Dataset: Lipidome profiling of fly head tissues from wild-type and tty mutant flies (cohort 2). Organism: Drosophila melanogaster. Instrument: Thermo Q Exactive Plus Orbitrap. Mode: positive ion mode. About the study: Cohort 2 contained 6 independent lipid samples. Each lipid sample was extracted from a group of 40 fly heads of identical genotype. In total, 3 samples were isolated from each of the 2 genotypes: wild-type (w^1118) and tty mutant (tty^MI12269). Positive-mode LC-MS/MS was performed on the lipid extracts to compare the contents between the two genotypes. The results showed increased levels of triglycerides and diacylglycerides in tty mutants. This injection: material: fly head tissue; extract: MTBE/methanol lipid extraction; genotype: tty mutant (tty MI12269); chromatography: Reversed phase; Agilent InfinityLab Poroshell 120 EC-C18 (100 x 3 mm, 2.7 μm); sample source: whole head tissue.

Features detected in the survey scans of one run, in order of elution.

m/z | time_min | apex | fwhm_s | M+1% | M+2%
803.600 | 13.94 | 2.3e5 | 7 | - | -
783.512 | 13.94 | 1.5e5 | 14 | - | -
635.533 | 13.94 | 1.5e5 | 11 | - | -
736.608 | 13.94 | 1.4e5 | 8 | - | -
624.530 | 13.94 | 1.4e5 | 7 | - | -
891.336 | 13.95 | 1.1e6 | 11 | 41 | -
1114.926 | 13.95 | 2.0e5 | 8 | - | -
619.504 | 13.95 | 1.4e5 | 6 | - | -
1151.939 | 13.96 | 1.0e6 | 9 | - | -
678.543 | 13.96 | 4.2e5 | 11 | 42 | -
797.586 | 13.96 | 1.3e5 | 8 | - | -
816.666 | 13.97 | 5.7e5 | 11 | - | -
802.597 | 13.97 | 3.9e5 | 10 | - | -
608.467 | 13.97 | 3.0e5 | 6 | - | -
623.534 | 13.97 | 1.3e5 | 9 | - | -
535.472 | 13.98 | 1.2e6 | 12 | - | -
772.522 | 13.98 | 5.1e5 | 11 | - | -
591.438 | 13.98 | 2.4e5 | 11 | - | -
586.504 | 13.98 | 1.4e5 | 9 | - | -
547.527 | 13.99 | 8.5e5 | 11 | 20 | -
660.555 | 13.99 | 1.7e5 | 12 | - | -
896.292 | 14.00 | 1.1e6 | 10 | 38 | -
1177.955 | 14.00 | 6.9e5 | 7 | - | -
1139.939 | 14.00 | 4.0e5 | 7 | - | -
637.559 | 14.00 | 4.0e5 | 8 | - | -
592.501 | 14.00 | 3.3e5 | 10 | - | -
807.552 | 14.00 | 2.8e5 | 10 | - | -
578.550 | 14.00 | 1.8e5 | 12 | - | -
573.487 | 14.00 | 1.3e6 | 11 | 45 | -
685.202 | 14.00 | 1.2e6 | 12 | 61 | -
586.516 | 14.00 | 4.4e5 | 9 | - | -
747.607 | 14.00 | 2.9e5 | 13 | - | -
553.482 | 14.00 | 2.8e5 | 10 | - | -
692.618 | 14.00 | 2.5e5 | 7 | - | -
636.556 | 14.02 | 9.8e5 | 6 | - | -
591.498 | 14.02 | 8.2e5 | 10 | - | -
716.558 | 14.02 | 6.6e5 | 10 | - | -
1178.958 | 14.02 | 6.4e5 | 7 | - | -
679.606 | 14.02 | 2.8e5 | 10 | - | -
773.524 | 14.02 | 2.5e5 | 11 | - | -
649.550 | 14.02 | 1.8e5 | 5 | 55 | -
441.297 | 14.02 | 1.5e5 | 3 | - | -
572.539 | 14.02 | 1.5e5 | 8 | - | -
791.662 | 14.02 | 1.3e5 | 10 | - | -
629.453 | 14.03 | 1.4e6 | 8 | 36 | -
770.568 | 14.03 | 1.3e6 | 11 | 50 | 11
726.540 | 14.03 | 1.2e6 | 10 | 51 | -
594.581 | 14.03 | 1.1e6 | 11 | 42 | -
681.483 | 14.03 | 9.4e5 | 11 | - | -
707.406 | 14.03 | 7.7e5 | 10 | - | -
685.435 | 14.03 | 6.8e5 | 8 | 51 | 15
766.579 | 14.03 | 5.5e5 | 12 | - | -
722.560 | 14.03 | 2.6e5 | 9 | - | -
767.518 | 14.03 | 2.4e5 | 6 | - | -
1165.954 | 14.03 | 2.3e5 | 7 | 80 | -
737.544 | 14.03 | 1.6e5 | 5 | - | -
592.441 | 14.03 | 1.4e5 | 5 | - | -
576.553 | 14.03 | 1.3e5 | 10 | - | -
778.615 | 14.04 | 2.2e5 | 8 | - | -
620.524 | 14.04 | 1.7e5 | 13 | - | -
575.493 | 14.04 | 1.4e5 | 8 | - | -
683.349 | 14.05 | 2.1e5 | 9 | - | -
601.480 | 14.06 | 9.6e5 | 17 | - | -
678.602 | 14.06 | 6.2e5 | 11 | - | -
611.533 | 14.06 | 4.7e5 | 11 | - | -
811.600 | 14.06 | 4.1e5 | 15 | - | -
709.514 | 14.06 | 3.0e5 | 9 | - | -
736.542 | 14.06 | 2.9e5 | 9 | - | -
708.409 | 14.06 | 2.9e5 | 9 | - | -
1153.006 | 14.06 | 2.9e5 | 6 | 68 | -
625.235 | 14.06 | 2.3e5 | 8 | - | -
1128.941 | 14.06 | 1.8e5 | 9 | - | -
666.463 | 14.06 | 1.5e5 | 11 | - | -
756.634 | 14.06 | 5.2e5 | 11 | - | -
1179.022 | 14.06 | 4.2e5 | 5 | 78 | 33
793.573 | 14.06 | 1.9e5 | 7 | - | -
779.619 | 14.06 | 1.9e5 | 5 | - | -
743.604 | 14.06 | 1.7e5 | 19 | - | -
500.371 | 14.06 | 1.4e5 | 22 | - | -
628.587 | 14.07 | 2.2e5 | 13 | - | -
626.233 | 14.07 | 1.5e5 | 9 | 54 | -
670.503 | 14.07 | 1.3e5 | 8 | - | -
524.475 | 14.08 | 1.3e6 | 11 | - | -
708.511 | 14.08 | 6.0e5 | 10 | - | -
624.235 | 14.08 | 4.2e5 | 10 | - | -
598.530 | 14.08 | 3.8e5 | 12 | - | -
586.541 | 14.08 | 2.6e5 | 5 | - | -
741.577 | 14.08 | 1.9e5 | 7 | - | -
392.287 | 14.08 | 1.9e5 | 9 | - | -
802.347 | 14.08 | 1.8e5 | 11 | - | -
622.503 | 14.08 | 1.8e5 | 11 | - | -
692.558 | 14.08 | 1.6e5 | 3 | - | -
549.543 | 14.09 | 8.5e5 | 11 | - | -
541.482 | 14.09 | 5.1e5 | 9 | 44 | -
757.637 | 14.09 | 2.9e5 | 10 | - | -
1130.009 | 14.09 | 2.2e5 | 4 | - | -
668.674 | 14.09 | 1.9e5 | 6 | - | -
510.400 | 14.09 | 1.7e5 | 11 | - | -
1154.074 | 14.09 | 1.4e5 | 5 | - | -
834.676 | 14.09 | 1.4e5 | 5 | - | -
394.352 | 14.09 | 1.3e5 | 3 | - | -
589.535 | 14.10 | 7.1e5 | 6 | - | -
778.589 | 14.10 | 2.0e5 | 13 | - | -
769.533 | 14.10 | 1.9e5 | 5 | - | -
592.566 | 14.11 | 4.6e5 | 10 | 41 | -
617.513 | 14.12 | 9.0e5 | 10 | - | -
564.467 | 14.12 | 7.0e5 | 11 | 26 | -
653.655 | 14.12 | 5.4e5 | 15 | - | -
794.601 | 14.12 | 4.4e5 | 12 | - | -
602.483 | 14.12 | 4.0e5 | 16 | 24 | -
1154.957 | 14.12 | 3.2e5 | 8 | - | -
667.670 | 14.12 | 3.1e5 | 11 | - | -
742.573 | 14.12 | 2.8e5 | 6 | 55 | -
590.558 | 14.12 | 2.6e5 | 6 | - | -
682.486 | 14.12 | 2.6e5 | 12 | - | -
791.624 | 14.12 | 2.3e5 | 13 | - | -
779.593 | 14.12 | 1.9e5 | 11 | - | -
819.685 | 14.12 | 1.9e5 | 13 | - | -
617.453 | 14.12 | 1.5e5 | 8 | - | -
1179.970 | 14.13 | 5.8e5 | 7 | 72 | -
572.488 | 14.13 | 5.4e5 | 11 | - | -
741.559 | 14.13 | 1.8e5 | 7 | - | -
692.577 | 14.13 | 1.5e5 | 8 | - | -
801.619 | 14.13 | 1.4e5 | 9 | - | -
833.673 | 14.13 | 2.1e5 | 14 | - | -
847.688 | 14.13 | 1.8e5 | 6 | - | -
1167.970 | 14.14 | 2.5e5 | 11 | - | -
655.469 | 14.15 | 1.2e6 | 10 | 43 | -
1155.023 | 14.15 | 9.8e5 | 8 | 96 | -
810.598 | 14.15 | 8.5e5 | 14 | - | -
1129.955 | 14.15 | 8.0e5 | 8 | 85 | 35
654.658 | 14.15 | 2.5e5 | 13 | - | -
626.545 | 14.15 | 1.9e5 | 5 | - | -
704.617 | 14.16 | 5.3e5 | 12 | - | -
579.438 | 14.16 | 2.0e5 | 11 | - | -
718.633 | 14.16 | 1.7e5 | 11 | - | -
605.549 | 14.16 | 1.5e5 | 10 | - | -
590.537 | 14.17 | 2.2e5 | 12 | - | -
668.618 | 14.18 | 8.7e5 | 13 | - | -
637.548 | 14.18 | 4.7e5 | 11 | - | -
525.478 | 14.18 | 3.1e5 | 9 | - | -
600.507 | 14.18 | 2.8e5 | 10 | - | -
1141.954 | 14.18 | 2.3e5 | 5 | 76 | -
1151.015 | 14.18 | 2.0e5 | 6 | 55 | -
776.616 | 14.18 | 1.9e5 | 11 | - | -
560.539 | 14.18 | 1.3e5 | 13 | - | -
699.360 | 14.19 | 1.3e6 | 11 | 44 | -
725.396 | 14.19 | 9.5e5 | 10 | 32 | -
618.516 | 14.19 | 4.5e5 | 9 | - | -
360.180 | 14.19 | 3.9e5 | 93 | - | -
561.487 | 14.19 | 3.3e5 | 18 | - | -
625.550 | 14.19 | 2.4e5 | 9 | - | -
691.564 | 14.19 | 2.3e5 | 10 | - | -
949.695 | 14.19 | 1.4e5 | 5 | - | -
613.559 | 14.19 | 1.3e6 | 11 | - | -
817.678 | 14.19 | 1.2e6 | 14 | 56 | -
831.694 | 14.19 | 1.2e6 | 12 | 62 | -
662.571 | 14.19 | 7.4e5 | 10 | 44 | 22
627.495 | 14.19 | 5.2e5 | 16 | 45 | -
774.627 | 14.19 | 4.2e5 | 13 | - | -
761.218 | 14.19 | 4.1e5 | 10 | 56 | -
490.425 | 14.19 | 3.9e5 | 9 | 30 | -
718.574 | 14.19 | 3.8e5 | 11 | - | -
1157.029 | 14.19 | 3.6e5 | 9 | - | -
768.530 | 14.19 | 3.5e5 | 9 | - | -
603.459 | 14.19 | 3.5e5 | 10 | - | -
795.606 | 14.19 | 2.7e5 | 4 | - | -
1168.973 | 14.19 | 2.5e5 | 5 | - | -
1170.953 | 14.19 | 1.9e5 | 5 | - | -
784.323 | 14.19 | 1.8e5 | 11 | - | -
943.756 | 14.19 | 1.6e5 | 10 | - | -
1159.982 | 14.19 | 1.5e5 | 5 | - | -
554.426 | 14.19 | 1.5e5 | 61 | - | -
774.538 | 14.20 | 6.7e5 | 18 | 48 | -
814.631 | 14.20 | 4.8e5 | 13 | - | -
640.587 | 14.20 | 4.4e5 | 11 | 37 | -
720.610 | 14.20 | 3.6e5 | 11 | 33 | -
705.621 | 14.20 | 2.3e5 | 10 | - | -
550.546 | 14.20 | 2.0e5 | 3 | - | -
719.298 | 14.20 | 1.5e5 | 10 | - | -
612.181 | 14.20 | 1.4e5 | 4 | - | -
325.273 | 14.20 | 1.4e5 | 12 | - | -
572.525 | 14.21 | 1.0e6 | 12 | - | -
767.442 | 14.21 | 1.3e5 | 10 | - | -
312.261 | 14.22 | 7.4e5 | 11 | - | -
314.277 | 14.22 | 6.3e5 | 13 | - | -
719.606 | 14.22 | 4.9e5 | 11 | - | -
734.586 | 14.22 | 4.7e5 | 12 | - | -
614.562 | 14.22 | 3.3e5 | 7 | - | -
569.505 | 14.22 | 3.2e5 | 8 | - | -
770.555 | 14.22 | 2.1e5 | 5 | - | -
607.461 | 14.22 | 2.1e5 | 7 | - | -
719.577 | 14.22 | 1.7e5 | 13 | - | -
667.606 | 14.22 | 1.5e5 | 12 | - | -
1158.981 | 14.23 | 5.5e5 | 8 | - | -
671.482 | 14.23 | 4.4e5 | 15 | 59 | -
718.294 | 14.23 | 3.4e5 | 11 | - | -
815.634 | 14.23 | 2.8e5 | 16 | 44 | -
1181.038 | 14.23 | 2.7e5 | 9 | - | -
579.498 | 14.23 | 2.3e5 | 11 | - | -
565.566 | 14.23 | 2.0e5 | 10 | - | -
538.491 | 14.23 | 2.0e5 | 9 | - | -
902.720 | 14.23 | 1.7e5 | 9 | - | -
604.462 | 14.23 | 1.6e5 | 11 | - | -
795.569 | 14.23 | 1.6e5 | 13 | - | -
622.540 | 14.24 | 1.1e6 | 14 | 49 | -
378.323 | 14.24 | 3.8e5 | 17 | - | -
562.491 | 14.24 | 2.1e5 | 9 | - | -
628.531 | 14.24 | 1.9e5 | 11 | - | -
562.556 | 14.24 | 1.7e5 | 4 | - | -
344.157 | 14.24 | 1.6e5 | 17 | - | -
537.487 | 14.25 | 4.1e5 | 13 | - | -
1170.989 | 14.25 | 4.0e5 | 9 | 38 | -
1182.039 | 14.25 | 3.8e5 | 5 | - | -
640.577 | 14.25 | 1.9e5 | 4 | - | -
1177.030 | 14.25 | 1.5e5 | 10 | - | -
907.675 | 14.25 | 1.4e5 | 12 | - | -
568.566 | 14.26 | 5.1e5 | 12 | 40 | -
573.528 | 14.26 | 4.9e5 | 11 | - | -
580.566 | 14.26 | 4.4e5 | 10 | 38 | -
794.566 | 14.26 | 3.1e5 | 16 | - | -
682.623 | 14.26 | 2.5e5 | 9 | - | -
586.505 | 14.26 | 2.3e5 | 6 | - | -
670.336 | 14.26 | 1.8e5 | 5 | - | -
728.639 | 14.26 | 1.4e5 | 6 | - | -
789.546 | 14.26 | 1.3e5 | 24 | - | -
706.574 | 14.28 | 7.7e5 | 11 | - | -
669.621 | 14.28 | 3.9e5 | 13 | - | -
577.480 | 14.28 | 2.8e5 | 16 | - | -
651.566 | 14.28 | 1.9e5 | 11 | - | -
697.498 | 14.29 | 3.8e5 | 12 | - | -
698.501 | 14.29 | 3.0e5 | 6 | - | -
1184.996 | 14.29 | 2.7e5 | 11 | - | -
786.526 | 14.29 | 1.5e5 | 7 | 56 | -
510.400 | 14.29 | 1.4e5 | 56 | - | -
602.549 | 14.29 | 1.4e5 | 5 | - | -
1194.988 | 14.29 | 1.3e5 | 6 | - | -
779.574 | 14.31 | 8.5e5 | 14 | 30 | -
744.588 | 14.31 | 3.3e5 | 5 | - | -
828.649 | 14.31 | 1.9e5 | 12 | - | -
681.621 | 14.32 | 9.9e5 | 12 | - | -
698.254 | 14.32 | 9.3e5 | 11 | 53 | 39
337.273 | 14.32 | 8.2e5 | 13 | 27 | -
629.474 | 14.32 | 5.5e5 | 12 | 47 | -
694.634 | 14.32 | 5.4e5 | 12 | - | -
574.555 | 14.32 | 4.6e5 | 10 | - | -
1169.986 | 14.32 | 4.6e5 | 8 | - | -
666.603 | 14.32 | 2.7e5 | 15 | - | -
765.522 | 14.32 | 1.8e5 | 18 | - | -
633.476 | 14.32 | 1.5e5 | 11 | - | -
614.550 | 14.32 | 1.5e5 | 20 | - | -
591.551 | 14.32 | 1.4e5 | 9 | - | -
748.620 | 14.32 | 1.3e5 | 13 | - | -
1178.033 | 14.32 | 1.3e5 | 8 | - | -
644.520 | 14.32 | 2.4e5 | 10 | - | -
595.520 | 14.32 | 1.8e5 | 8 | - | -
563.503 | 14.33 | 1.1e6 | 12 | 42 | -
1196.001 | 14.33 | 4.0e5 | 9 | - | -
735.599 | 14.33 | 3.7e5 | 12 | - | -
618.504 | 14.33 | 3.6e5 | 11 | - | -
745.592 | 14.33 | 1.8e5 | 13 | - | -
712.543 | 14.33 | 1.3e5 | 11 | - | -
829.653 | 14.33 | 1.3e5 | 10 | - | -
707.578 | 14.34 | 3.1e5 | 11 | - | -
578.484 | 14.34 | 1.8e5 | 6 | - | -
760.862 | 14.34 | 1.5e5 | 12 | - | -
800.553 | 14.34 | 1.4e5 | 11 | - | -
604.499 | 14.35 | 1.0e6 | 11 | 24 | -
672.519 | 14.35 | 4.1e5 | 10 | 48 | -
694.597 | 14.35 | 2.2e5 | 12 | - | -
581.513 | 14.36 | 2.1e5 | 13 | - | -
575.559 | 14.36 | 2.1e5 | 10 | - | -
1197.005 | 14.37 | 2.6e5 | 10 | - | -
695.637 | 14.37 | 2.5e5 | 15 | - | -
834.607 | 14.37 | 1.3e5 | 9 | - | -
601.519 | 14.38 | 1.2e6 | 11 | 44 | -
620.532 | 14.38 | 3.6e5 | 8 | - | -
651.537 | 14.38 | 3.3e5 | 9 | - | -
604.578 | 14.38 | 2.3e5 | 9 | - | -
769.594 | 14.38 | 2.3e5 | 13 | - | -
745.620 | 14.38 | 2.1e5 | 10 | - | -
587.503 | 14.38 | 1.8e5 | 12 | - | -
613.522 | 14.38 | 1.8e5 | 7 | - | -
571.550 | 14.38 | 1.5e5 | 8 | - | -
749.588 | 14.38 | 1.4e5 | 12 | - | -
706.633 | 14.40 | 1.1e6 | 10 | 47 | 13
657.484 | 14.40 | 1.1e6 | 10 | 38 | -
619.529 | 14.40 | 6.3e5 | 11 | - | -
650.535 | 14.40 | 6.0e5 | 11 | - | -
639.564 | 14.40 | 4.8e5 | 9 | - | -
570.547 | 14.40 | 4.1e5 | 10 | - | -
971.787 | 14.40 | 4.1e5 | 10 | - | -
711.380 | 14.40 | 3.9e5 | 10 | - | -
655.490 | 14.40 | 2.5e5 | 10 | 55 | -
723.514 | 14.40 | 2.5e5 | 11 | - | -
833.604 | 14.40 | 2.0e5 | 11 | - | -
692.618 | 14.40 | 1.8e5 | 10 | 59 | -
724.608 | 14.40 | 1.7e5 | 15 | - | -
728.602 | 14.40 | 1.6e5 | 3 | - | -
619.469 | 14.40 | 1.5e5 | 12 | - | -
535.433 | 14.40 | 1.5e5 | 18 | - | -
614.572 | 14.40 | 1.5e5 | 3 | - | -
735.436 | 14.41 | 1.3e6 | 9 | - | -
337.104 | 14.41 | 4.3e5 | 39 | - | -
776.554 | 14.41 | 2.6e5 | 9 | - | -
740.392 | 14.41 | 2.6e5 | 8 | 46 | -
720.543 | 14.41 | 2.5e5 | 10 | - | -
720.649 | 14.41 | 2.5e5 | 11 | 60 | -
966.832 | 14.41 | 1.5e5 | 11 | 85 | -
377.320 | 14.43 | 8.8e5 | 19 | - | -
617.566 | 14.43 | 3.5e5 | 7 | - | -
626.561 | 14.43 | 1.6e5 | 9 | - | -
607.469 | 14.43 | 1.5e5 | 9 | - | -
633.616 | 14.43 | 1.4e5 | 11 | - | -
629.510 | 14.44 | 1.1e6 | 12 | 46 | -
736.440 | 14.44 | 4.6e5 | 10 | - | -
681.686 | 14.44 | 4.0e5 | 7 | - | -
698.535 | 14.44 | 2.7e5 | 10 | 48 | -
972.790 | 14.44 | 2.6e5 | 9 | - | -
764.638 | 14.44 | 2.4e5 | 13 | - | -
569.513 | 14.44 | 2.2e5 | 9 | - | -
577.575 | 14.44 | 2.0e5 | 11 | - | -
695.701 | 14.44 | 1.9e5 | 9 | - | -
776.606 | 14.44 | 1.6e5 | 10 | - | -
642.477 | 14.44 | 1.4e5 | 15 | - | -
834.714 | 14.44 | 1.3e5 | 8 | - | -
552.506 | 14.45 | 6.8e5 | 11 | - | -
616.563 | 14.45 | 6.7e5 | 10 | - | -
782.593 | 14.45 | 3.8e5 | 10 | - | -
761.612 | 14.45 | 3.5e5 | 10 | - | -
596.588 | 14.45 | 2.3e5 | 10 | - | -
656.618 | 14.45 | 1.8e5 | 6 | - | -
576.571 | 14.46 | 4.4e5 | 11 | - | -
796.581 | 14.46 | 2.5e5 | 13 | 44 | -
845.709 | 14.46 | 1.6e5 | 10 | - | -
682.690 | 14.46 | 1.4e5 | 9 | - | -
1198.012 | 14.46 | 1.4e5 | 15 | - | -
773.273 | 14.47 | 2.1e5 | 12 | - | -
859.724 | 14.47 | 1.6e5 | 13 | - | -
756.670 | 14.47 | 1.4e5 | 11 | - | -
562.452 | 14.47 | 1.3e5 | 20 | - | -
774.600 | 14.48 | 9.9e5 | 14 | 52 | -
595.585 | 14.48 | 9.8e5 | 11 | - | -
365.135 | 14.48 | 5.7e5 | 48 | 23 | -
588.546 | 14.48 | 5.1e5 | 9 | - | -
600.520 | 14.48 | 4.4e5 | 9 | - | -
1186.016 | 14.48 | 3.9e5 | 8 | - | -
756.633 | 14.48 | 2.9e5 | 11 | - | -
790.654 | 14.48 | 2.1e5 | 9 | 76 | -
748.584 | 14.48 | 1.6e5 | 7 | - | -
1188.023 | 14.48 | 1.6e5 | 8 | - | -
388.211 | 14.48 | 1.6e5 | 39 | - | -
781.590 | 14.49 | 1.3e6 | 15 | - | -
728.407 | 14.49 | 2.7e5 | 11 | - | -
802.569 | 14.49 | 2.7e5 | 15 | - | -
620.520 | 14.50 | 4.1e5 | 12 | - | -
727.626 | 14.50 | 1.4e5 | 16 | - | -
1187.020 | 14.51 | 3.0e5 | 8 | - | -
747.329 | 14.51 | 2.7e5 | 11 | - | -
795.609 | 14.51 | 1.7e5 | 12 | - | -
553.509 | 14.51 | 1.3e5 | 9 | - | -
726.622 | 14.52 | 3.0e5 | 15 | - | -
772.273 | 14.52 | 2.9e5 | 12 | - | -
774.271 | 14.52 | 1.6e5 | 12 | - | -
957.770 | 14.52 | 1.5e5 | 12 | - | -
796.612 | 14.52 | 1.5e5 | 9 | - | -
860.729 | 14.52 | 1.4e5 | 11 | - | -
683.637 | 14.53 | 1.1e6 | 11 | 29 | -
579.525 | 14.53 | 1.0e6 | 10 | 16 | -
340.292 | 14.53 | 8.6e5 | 12 | 11 | -
746.325 | 14.53 | 8.5e5 | 13 | - | -
699.514 | 14.53 | 7.9e5 | 12 | 40 | -
906.258 | 14.53 | 6.9e5 | 10 | - | -
697.653 | 14.53 | 4.2e5 | 11 | - | -
789.896 | 14.53 | 3.9e5 | 8 | - | -
812.354 | 14.53 | 3.3e5 | 13 | 47 | -
597.537 | 14.53 | 2.6e5 | 10 | - | -
961.722 | 14.53 | 2.3e5 | 10 | - | -
762.502 | 14.53 | 1.4e5 | 15 | - | -
596.597 | 14.54 | 1.4e5 | 10 | - | -
909.256 | 14.55 | 2.8e5 | 10 | - | -
956.767 | 14.55 | 1.9e5 | 7 | - | -
607.530 | 14.55 | 1.8e5 | 10 | - | -
631.490 | 14.56 | 1.2e6 | 11 | 46 | -
596.533 | 14.56 | 9.2e5 | 10 | - | -
728.393 | 14.56 | 8.9e5 | 11 | 19 | -
696.649 | 14.56 | 7.3e5 | 12 | - | -
788.893 | 14.56 | 5.3e5 | 10 | - | -
795.473 | 14.56 | 3.5e5 | 11 | 47 | -
786.628 | 14.56 | 2.9e5 | 12 | - | -
601.560 | 14.56 | 2.3e5 | 11 | - | -
983.786 | 14.56 | 1.8e5 | 8 | - | -
987.738 | 14.56 | 1.7e5 | 10 | - | -
800.615 | 14.56 | 1.7e5 | 15 | - | -
653.581 | 14.56 | 1.7e5 | 8 | - | -
803.572 | 14.56 | 1.6e5 | 17 | - | -
962.725 | 14.56 | 1.5e5 | 9 | - | -
590.522 | 14.56 | 1.5e5 | 14 | - | -
696.577 | 14.56 | 1.5e5 | 13 | - | -
801.618 | 14.56 | 1.5e5 | 9 | - | -
